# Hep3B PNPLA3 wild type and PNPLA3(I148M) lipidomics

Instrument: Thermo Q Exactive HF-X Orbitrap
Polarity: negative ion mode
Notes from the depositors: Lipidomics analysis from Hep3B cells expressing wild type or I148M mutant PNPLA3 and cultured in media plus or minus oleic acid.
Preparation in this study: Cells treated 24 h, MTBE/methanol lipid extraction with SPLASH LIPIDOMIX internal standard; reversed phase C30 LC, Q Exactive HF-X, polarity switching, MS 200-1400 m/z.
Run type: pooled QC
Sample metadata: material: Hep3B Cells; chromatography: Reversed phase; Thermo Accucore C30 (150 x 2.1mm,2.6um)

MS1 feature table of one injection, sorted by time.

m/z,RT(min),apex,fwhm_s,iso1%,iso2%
745.506,10.82,1.2e5,6,-,-
297.153,10.82,1.1e5,12,-,-
756.558,10.82,1.1e5,6,-,-
315.254,10.82,1.0e5,7,-,-
421.226,10.82,8.7e4,6,-,-
503.372,10.82,8.5e4,4,-,-
735.582,10.83,2.0e5,12,-,-
553.337,10.83,1.7e5,6,-,-
483.442,10.83,1.6e5,8,-,-
822.530,10.83,1.6e5,9,-,-
887.556,10.83,1.5e5,5,-,-
1489.169,10.83,1.1e5,4,-,-
519.347,10.83,9.7e4,8,-,-
230.955,10.83,8.8e4,9,-,-
606.510,10.83,8.5e4,5,-,-
269.131,10.83,6.9e4,11,-,-
719.586,10.85,3.3e5,10,49,41
768.683,10.85,2.4e5,7,-,-
734.536,10.85,2.2e5,4,-,-
830.598,10.85,2.2e5,4,-,-
756.410,10.85,2.2e5,5,-,-
439.415,10.85,1.8e5,38,-,-
1582.103,10.85,1.7e5,11,95,-
764.472,10.85,1.1e5,5,-,-
248.953,10.85,1.1e5,4,-,-
769.699,10.85,1.1e5,4,-,-
313.238,10.85,8.5e4,11,-,-
489.356,10.85,7.9e4,6,-,-
204.041,10.85,7.6e4,6,-,-
898.483,10.86,2.1e5,7,-,-
762.881,10.86,1.8e5,7,-,-
1462.069,10.86,1.8e5,5,143,-
1568.067,10.86,1.7e5,7,84,-
425.400,10.86,1.6e5,43,-,-
1466.076,10.86,1.5e5,4,-,-
660.469,10.86,1.3e5,8,-,-
763.121,10.86,1.2e5,6,-,-
302.828,10.86,9.2e4,10,-,-
846.470,10.86,7.8e4,6,-,-
799.609,10.88,3.4e5,5,-,-
1594.083,10.88,2.0e5,6,72,-
1447.124,10.88,1.8e5,5,77,-
649.485,10.88,1.0e5,4,-,-
482.336,10.88,9.4e4,15,-,-
699.614,10.88,7.6e4,11,-,-
892.465,10.89,2.2e5,6,55,-
1465.073,10.91,1.5e5,7,-,-
762.443,10.94,3.5e5,7,-,-
747.619,10.94,1.0e5,4,-,-
912.566,10.95,3.3e5,11,-,-
1479.110,10.95,2.0e5,4,79,-
918.481,10.95,1.7e5,9,-,-
906.502,10.97,2.8e5,10,-,-
864.574,10.97,2.1e5,4,-,-
912.521,10.97,1.7e5,8,-,-
809.517,10.97,1.7e5,3,-,-
713.561,10.98,2.2e5,10,-,-
783.908,10.98,1.6e5,18,-,-
795.017,10.99,2.1e5,5,-,-
771.267,10.99,1.5e5,5,-,-
770.278,11.01,3.4e5,20,-,-
782.110,11.01,1.9e5,6,-,-
767.518,11.01,1.3e5,10,-,-
789.125,11.01,1.3e5,5,-,-
776.653,11.02,3.2e5,16,67,-
1546.083,11.04,3.0e5,6,89,-
244.985,11.04,1.1e5,10,-,-
777.947,11.05,2.1e5,5,-,-
890.525,11.05,1.8e5,14,-,-
206.640,11.07,1.6e5,10,-,-
411.385,11.07,1.1e5,6,-,-
776.437,11.10,3.0e5,18,-,-
928.607,11.10,2.7e5,6,-,-
826.132,11.10,2.1e5,6,147,-
1576.077,11.10,2.0e5,14,-,-
811.535,11.10,1.8e5,16,-,-
685.481,11.10,1.5e5,11,-,-
771.267,11.10,1.4e5,6,-,-
455.410,11.10,1.3e5,7,-,-
840.573,11.11,2.5e5,13,-,-
768.546,11.11,2.2e5,10,-,-
907.508,11.11,1.7e5,17,-,-
761.578,11.11,1.4e5,12,-,-
956.521,11.13,2.1e5,9,-,-
833.527,11.13,2.0e5,6,-,-
912.521,11.13,2.0e5,8,-,-
819.676,11.13,1.8e5,5,-,-
206.645,11.14,1.6e5,8,-,-
827.127,11.14,1.6e5,7,-,-
761.533,11.15,2.6e5,8,-,-
453.431,11.15,1.1e5,8,-,-
776.960,11.17,2.5e5,6,-,-
758.534,11.17,1.7e5,4,-,-
1420.038,11.18,3.2e5,10,102,-
1634.137,11.18,2.2e5,9,102,-
756.479,11.18,2.0e5,7,-,-
873.551,11.20,2.7e5,10,-,-
935.596,11.21,1.4e5,8,-,-
1611.138,11.23,3.2e5,15,-,-
856.512,11.24,2.9e5,8,-,-
1566.072,11.24,2.6e5,6,116,82
1447.058,11.24,2.6e5,10,46,-
1619.106,11.24,2.1e5,7,-,-
929.539,11.24,2.1e5,6,-,-
802.145,11.24,1.9e5,6,-,-
856.586,11.24,1.7e5,8,-,-
836.581,11.24,1.3e5,10,-,-
1592.087,11.26,1.9e5,6,-,-
715.548,11.27,1.9e5,9,-,-
733.685,11.27,1.6e5,5,-,-
745.408,11.27,1.2e5,4,-,-
1454.021,11.29,3.3e5,5,84,-
1446.053,11.29,2.8e5,10,-,-
744.392,11.29,2.3e5,9,-,-
715.474,11.29,1.8e5,5,-,-
1574.041,11.30,2.7e5,5,104,-
689.561,11.30,2.4e5,10,-,-
732.695,11.31,2.5e5,7,-,-
1501.022,11.31,1.4e5,7,-,-
1572.099,11.33,2.0e5,10,-,-
200.640,11.33,1.5e5,30,-,-
325.184,11.34,1.9e5,25,-,-
744.547,11.36,2.1e5,23,-,-
200.645,11.36,1.4e5,24,-,-
899.565,11.37,3.5e5,8,-,-
762.599,11.37,3.2e5,9,-,-
747.616,11.37,2.7e5,39,-,-
1562.124,11.37,2.7e5,20,-,-
809.229,11.37,2.1e5,20,-,-
802.977,11.37,2.0e5,15,-,-
771.736,11.37,1.9e5,7,-,-
821.533,11.39,3.1e5,4,-,-
1527.042,11.39,2.9e5,9,-,-
221.393,11.39,2.8e5,6,-,-
1601.061,11.39,2.3e5,14,65,-
221.638,11.39,2.3e5,7,-,-
221.644,11.39,2.2e5,5,-,-
1617.093,11.40,3.0e5,10,141,-
758.396,11.40,2.7e5,7,-,-
1635.075,11.40,2.6e5,3,-,-
302.829,11.40,2.3e5,24,-,-
1550.105,11.40,2.3e5,8,-,-
1586.138,11.42,3.3e5,3,-,-
1513.046,11.42,2.6e5,6,97,-
766.572,11.42,2.5e5,8,-,-
731.622,11.42,2.4e5,16,-,-
1669.123,11.42,2.4e5,8,134,-
1506.068,11.42,1.7e5,10,-,-
701.584,11.43,2.4e5,27,-,-
798.530,11.43,1.9e5,8,-,-
1552.052,11.44,2.6e5,3,-,-
299.919,11.46,3.1e5,8,-,-
747.602,11.46,2.3e5,10,-,-
1588.142,11.47,1.8e5,10,-,-
1545.093,11.47,1.5e5,5,-,-
815.506,11.49,2.9e5,6,-,-
932.518,11.49,1.4e5,11,-,-
858.526,11.50,2.4e5,6,60,-
1562.125,11.50,1.4e5,5,-,-
339.200,11.50,1.0e5,59,-,-
1535.107,11.50,9.8e4,6,-,-
1472.069,11.52,2.1e5,10,90,71
1544.087,11.52,1.1e5,14,-,-
397.368,11.52,9.9e4,13,-,-
1508.072,11.52,7.4e4,4,-,-
938.536,11.53,1.5e5,12,-,-
802.152,11.53,1.2e5,5,-,-
1613.153,11.53,1.0e5,7,-,-
297.163,11.53,6.3e4,6,-,-
814.560,11.55,3.3e5,17,-,-
844.466,11.55,1.3e5,9,-,-
964.551,11.55,1.2e5,9,-,-
714.857,11.55,7.3e4,5,-,-
1531.088,11.55,6.8e4,7,-,-
1499.087,11.56,2.6e5,13,51,-
850.483,11.56,1.1e5,5,-,-
775.597,11.56,9.7e4,6,-,-
594.510,11.56,7.2e4,7,-,-
718.521,11.56,7.1e4,6,-,-
769.563,11.58,2.5e5,14,-,-
872.555,11.58,1.3e5,11,-,-
1542.068,11.58,1.0e5,13,-,-
297.153,11.58,6.1e4,22,-,-
815.563,11.59,2.0e5,14,-,-
1594.103,11.59,1.2e5,8,101,-
854.513,11.59,1.2e5,11,-,-
742.631,11.59,9.3e4,11,-,-
841.522,11.61,2.0e5,9,48,-
1576.049,11.61,1.1e5,6,-,-
719.586,11.61,1.1e5,13,-,-
226.978,11.61,8.2e4,8,-,-
1623.065,11.61,8.1e4,7,-,-
715.611,11.61,7.8e4,10,-,-
810.103,11.61,7.8e4,6,-,-
734.654,11.61,6.9e4,8,-,-
509.494,11.61,6.8e4,6,-,-
216.879,11.61,6.4e4,13,-,-
735.677,11.61,6.1e4,7,-,-
1552.057,11.62,2.6e5,7,84,47
878.515,11.62,2.2e5,10,62,-
860.584,11.62,1.1e5,11,-,-
702.588,11.62,9.0e4,12,-,-
202.633,11.62,7.8e4,7,-,-
817.299,11.62,7.3e4,6,-,-
221.154,11.62,6.7e4,10,-,-
1567.075,11.62,6.1e4,5,-,-
777.633,11.64,2.8e5,57,-,-
876.499,11.64,2.1e5,9,-,-
1482.052,11.64,2.1e5,6,97,-
763.593,11.64,1.9e5,14,-,-
1568.088,11.64,1.7e5,10,89,55
481.332,11.64,1.7e5,23,-,-
800.545,11.64,1.6e5,13,66,-
740.897,11.64,1.4e5,9,-,-
723.498,11.64,1.0e5,9,-,-
856.511,11.64,8.7e4,7,-,-
895.485,11.64,7.6e4,6,-,-
241.996,11.64,7.3e4,24,-,-
236.105,11.64,7.0e4,15,-,-
743.633,11.64,7.0e4,9,-,-
202.637,11.64,6.2e4,6,-,-
220.877,11.64,5.1e4,8,-,-
900.499,11.65,1.6e5,8,47,-
746.432,11.65,1.3e5,5,-,-
740.157,11.65,1.3e5,10,-,-
734.686,11.65,1.3e5,8,-,-
673.482,11.65,7.7e4,18,-,-
295.228,11.65,5.9e4,8,-,-
329.033,11.65,5.7e4,6,-,-
870.482,11.67,2.1e5,9,63,-
740.462,11.67,2.0e5,6,-,-
1484.058,11.68,1.0e5,4,-,-
780.553,11.68,5.9e4,6,-,-
495.478,11.69,9.5e4,11,-,-
814.500,11.69,9.1e4,7,-,-
858.526,11.71,2.0e5,6,-,-
890.591,11.71,1.0e5,10,-,-
297.162,11.71,6.3e4,17,-,-
344.979,11.71,6.2e4,8,-,-
734.535,11.72,1.0e5,10,-,-
1493.127,11.72,8.7e4,3,-,-
244.985,11.75,1.3e5,24,-,-
791.080,11.75,1.1e5,12,-,-
804.210,11.75,1.0e5,11,-,-
705.527,11.75,1.0e5,13,-,-
787.572,11.75,9.0e4,11,-,-
1589.146,11.75,7.7e4,6,-,-
805.228,11.75,6.3e4,6,-,-
1555.164,11.77,1.5e5,5,89,-
1529.146,11.77,1.2e5,8,61,-
1550.213,11.78,2.5e5,9,103,41
927.562,11.78,1.6e5,12,70,-
1517.143,11.78,1.1e5,6,88,-
1563.131,11.78,1.0e5,18,96,41
797.176,11.78,1.0e5,9,-,-
1611.144,11.78,7.3e4,6,-,-
868.601,11.78,6.4e4,5,-,-
933.579,11.80,1.7e5,12,52,-
904.607,11.80,1.1e5,17,-,-
795.589,11.80,9.5e4,20,-,-
1605.185,11.80,4.8e4,4,-,-
1001.565,11.80,4.0e4,10,-,-
1543.165,11.81,2.1e5,11,-,-
798.015,11.81,1.3e5,14,-,-
964.551,11.81,9.7e4,13,61,-
1545.171,11.81,9.5e4,10,-,-
758.579,11.81,7.8e4,6,-,-
790.593,11.83,3.0e5,8,-,-
1581.181,11.83,2.4e5,11,90,43
1612.152,11.83,1.6e5,8,67,-
702.586,11.83,8.7e4,32,-,-
739.589,11.83,8.3e4,15,-,-
796.642,11.83,7.2e4,6,-,-
870.482,11.83,7.0e4,15,-,-
821.666,11.83,6.9e4,8,-,-
798.000,11.83,6.8e4,11,-,-
219.878,11.83,6.3e4,10,-,-
920.564,11.84,1.7e5,17,-,-
958.533,11.84,1.0e5,10,-,-
676.492,11.84,8.1e4,11,-,-
828.137,11.84,6.3e4,11,-,-
220.877,11.84,6.0e4,8,-,-
1544.170,11.86,2.5e5,10,-,-
1576.137,11.86,9.4e4,16,-,-
921.520,11.86,5.5e4,8,-,-
731.542,11.87,2.7e5,11,28,-
650.497,11.87,2.4e5,8,42,-
790.154,11.87,7.9e4,14,-,-
790.962,11.87,7.5e4,10,-,-
207.144,11.87,6.0e4,9,-,-
207.149,11.87,4.5e4,8,-,-
899.566,11.88,2.0e5,7,68,-
797.519,11.88,1.6e5,7,-,-
1562.126,11.88,7.3e4,24,-,-
780.534,11.88,7.0e4,10,-,-
790.982,11.88,6.9e4,8,-,-
454.435,11.88,6.7e4,37,-,-
1574.130,11.90,1.9e5,15,85,-
439.416,11.90,1.8e5,61,-,-
787.598,11.90,1.1e5,6,-,-
921.568,11.90,7.2e4,15,-,-
239.092,11.90,4.1e4,7,-,-
708.546,11.91,2.5e5,7,-,-
1099.271,11.91,2.4e5,8,100,86
223.028,11.91,1.2e5,11,-,-
1600.149,11.91,9.6e4,8,103,-
1486.086,11.91,7.2e4,11,121,-
239.059,11.93,1.1e5,7,-,-
926.535,11.93,9.6e4,22,-,-
1493.129,11.93,6.5e4,9,-,-
807.551,11.93,6.0e4,6,-,-
875.566,11.94,2.8e5,10,68,-
810.567,11.94,2.1e5,15,81,-
851.563,11.94,1.7e5,22,-,-
236.105,11.94,8.7e4,28,-,-
920.517,11.94,8.1e4,17,-,-
849.550,11.96,2.8e5,13,-,-
214.468,11.96,1.6e5,19,-,-
770.496,11.96,1.1e5,11,-,-
862.597,11.96,1.1e5,22,-,-
523.510,11.96,4.9e4,13,-,-
894.482,11.97,1.8e5,8,45,-
1510.083,11.97,1.6e5,8,76,82
1517.130,11.97,1.1e5,10,80,78
1536.109,11.99,1.1e5,19,99,-
1506.055,11.99,1.1e5,6,-,-
758.400,11.99,1.0e5,4,-,-
770.723,11.99,1.0e5,4,-,-
1017.524,11.99,8.0e4,4,-,-
302.829,11.99,7.3e4,24,-,-
741.489,11.99,7.2e4,10,-,-
313.238,11.99,7.1e4,25,-,-
922.579,12.00,2.1e5,23,74,-
1530.053,12.00,1.5e5,5,90,90
764.135,12.00,1.1e5,7,-,-
1524.099,12.00,1.0e5,16,-,-
764.899,12.00,8.9e4,7,-,-
509.494,12.00,6.8e4,40,-,-
955.553,12.01,2.7e5,6,59,-
900.499,12.01,1.6e5,8,55,-
756.555,12.01,1.5e5,19,-,-
757.557,12.01,1.2e5,10,-,-
1550.111,12.01,1.1e5,12,-,-
878.513,12.01,8.0e4,11,-,-
407.168,12.01,5.8e4,5,-,-
672.498,12.03,9.5e4,10,-,-
483.442,12.03,9.4e4,43,33,-
727.601,12.03,6.4e4,10,-,-
812.582,12.03,6.3e4,10,-,-
705.518,12.03,5.8e4,10,-,-
329.233,12.03,5.1e4,6,-,-
481.332,12.04,1.9e5,26,-,-
744.598,12.04,4.5e4,21,-,-
736.550,12.06,1.2e5,20,36,-
1513.101,12.06,9.0e4,13,-,-
766.153,12.06,7.0e4,7,-,-
836.583,12.07,2.3e5,23,48,-
896.496,12.07,1.1e5,10,61,-
1535.086,12.07,5.6e4,3,-,-
964.486,12.07,5.3e4,6,-,-
760.391,12.07,4.3e4,6,-,-
884.564,12.09,2.8e5,31,-,-
796.512,12.09,2.6e5,8,54,-
425.400,12.09,1.6e5,63,-,-
848.544,12.09,1.4e5,10,-,-
760.550,12.09,1.3e5,23,-,-
698.514,12.09,9.6e4,8,-,-
1538.113,12.09,8.4e4,14,-,-
474.286,12.09,7.3e4,20,-,-
486.997,12.09,4.1e4,5,-,-
311.223,12.09,4.0e4,24,-,-
759.653,12.09,3.9e4,5,-,-
867.596,12.10,2.6e5,20,39,-
864.499,12.10,9.2e4,7,-,-
566.516,12.10,6.5e4,6,-,-
914.583,12.12,1.5e5,15,-,-
297.162,12.12,6.3e4,15,-,-
315.254,12.12,5.3e4,4,-,-
825.634,12.13,2.6e5,10,-,-
467.447,12.13,1.5e5,41,-,-
601.507,12.13,8.9e4,7,-,-
626.536,12.13,8.2e4,5,-,-
1525.105,12.13,7.6e4,8,-,-
297.153,12.13,7.1e4,27,-,-
280.983,12.13,6.9e4,38,-,-
952.552,12.13,6.4e4,6,-,-
681.616,12.13,4.8e4,12,-,-
473.282,12.14,1.9e5,24,-,-
453.431,12.14,1.7e5,48,-,-
582.257,12.14,1.2e5,7,63,-
892.607,12.14,4.3e4,10,-,-
242.176,12.14,4.2e4,22,-,-
622.524,12.14,4.2e4,8,-,-
861.551,12.16,2.9e5,9,-,-
696.488,12.16,2.1e5,8,69,-
578.433,12.16,1.0e5,5,-,-
586.630,12.16,9.7e4,6,-,-
241.996,12.16,8.2e4,17,-,-
753.569,12.16,7.1e4,7,-,-
236.930,12.16,5.6e4,19,-,-
